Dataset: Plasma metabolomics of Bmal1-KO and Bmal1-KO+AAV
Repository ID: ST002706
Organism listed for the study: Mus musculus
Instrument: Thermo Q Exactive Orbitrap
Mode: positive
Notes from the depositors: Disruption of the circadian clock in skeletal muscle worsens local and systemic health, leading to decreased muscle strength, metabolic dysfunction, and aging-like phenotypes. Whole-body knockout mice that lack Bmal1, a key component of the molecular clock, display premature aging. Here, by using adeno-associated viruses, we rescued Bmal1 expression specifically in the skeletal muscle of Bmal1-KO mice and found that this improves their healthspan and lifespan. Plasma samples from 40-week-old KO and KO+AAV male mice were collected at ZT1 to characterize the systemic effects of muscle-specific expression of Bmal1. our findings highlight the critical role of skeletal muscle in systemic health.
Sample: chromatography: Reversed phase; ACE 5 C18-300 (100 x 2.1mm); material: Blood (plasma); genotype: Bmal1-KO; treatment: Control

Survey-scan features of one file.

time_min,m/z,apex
13.77,247.226,1.1e5
13.80,534.295,3.1e5
13.82,281.247,2.2e5
13.83,240.231,1.1e5
13.84,94.045,9.7e5
13.84,90.526,7.2e5
13.84,89.507,1.8e5
13.84,140.068,5.4e5
13.84,81.521,2.4e5
13.84,780.549,1.3e5
13.85,808.580,1.8e5
13.85,151.035,1.3e5
13.85,540.364,5.6e5
13.85,82.538,3.3e5
13.85,125.986,1.8e5
13.86,572.369,2.5e5
13.87,239.163,3.2e5
13.89,89.507,1.7e5
13.90,255.231,1.4e5
13.90,279.101,3.2e5
13.90,560.310,2.7e5
13.90,251.069,1.1e5
13.91,81.521,2.3e5
13.91,301.167,1.5e5
13.92,289.659,2.5e5
13.92,541.328,1.7e5
13.93,280.654,8.8e5
13.93,288.640,6.1e5
13.93,289.641,1.6e5
13.93,89.507,1.8e5
13.93,302.184,1.4e5
13.93,522.040,1.3e5
13.96,302.305,1.1e5
13.97,260.200,1.2e5
13.97,327.231,3.2e5
13.97,205.097,1.3e5
13.97,249.086,1.2e5
13.99,572.369,5.2e5
13.99,82.538,3.0e5
14.01,504.341,1.9e5
14.01,81.521,2.8e5
14.02,389.111,1.9e5
14.02,371.100,1.6e5
14.03,89.507,2.3e5
14.03,548.370,5.8e5
14.04,151.075,6.2e5
14.04,209.153,2.3e5
14.04,284.161,1.6e5
14.04,266.210,1.5e5
14.04,137.096,1.4e5
14.04,137.059,1.3e5
14.04,259.109,1.2e5
14.06,241.215,2.0e5
14.07,81.521,2.4e5
14.08,600.467,1.6e5
14.09,94.546,1.2e5
14.09,89.507,2.6e5
14.09,237.184,1.5e5
14.12,167.012,2.5e5
14.12,81.521,2.4e5
14.13,89.507,2.7e5
14.15,556.441,3.6e5
14.15,122.547,4.2e5
14.15,81.521,2.6e5
14.17,510.354,9.2e5
14.17,532.336,1.6e5
14.17,530.357,1.1e5
14.18,508.375,8.7e5
14.18,570.351,4.3e5
14.18,372.310,1.9e5
14.19,327.077,1.3e5
14.20,550.376,1.8e5
14.20,512.415,5.9e5
14.20,89.507,3.2e5
14.20,81.521,2.0e5
14.21,513.418,1.8e5
14.24,249.184,2.7e5
14.25,119.090,1.9e5
14.25,261.242,1.9e5
14.26,89.507,3.0e5
14.27,468.388,8.3e5
14.28,532.336,5.3e5
14.29,242.283,1.3e5
14.31,221.117,6.4e5
14.31,277.179,2.1e5
14.32,81.521,2.1e5
14.33,89.507,3.5e5
14.33,195.174,2.1e5
14.34,424.362,9.1e5
14.34,89.507,4.0e5
14.34,429.318,1.2e5
14.35,213.184,6.1e5
14.35,407.335,1.1e5
14.35,425.365,2.2e5
14.37,89.507,3.8e5
14.37,259.190,1.9e5
14.37,185.117,1.3e5
14.39,81.521,1.9e5
14.39,89.507,4.1e5
14.39,163.075,1.4e5
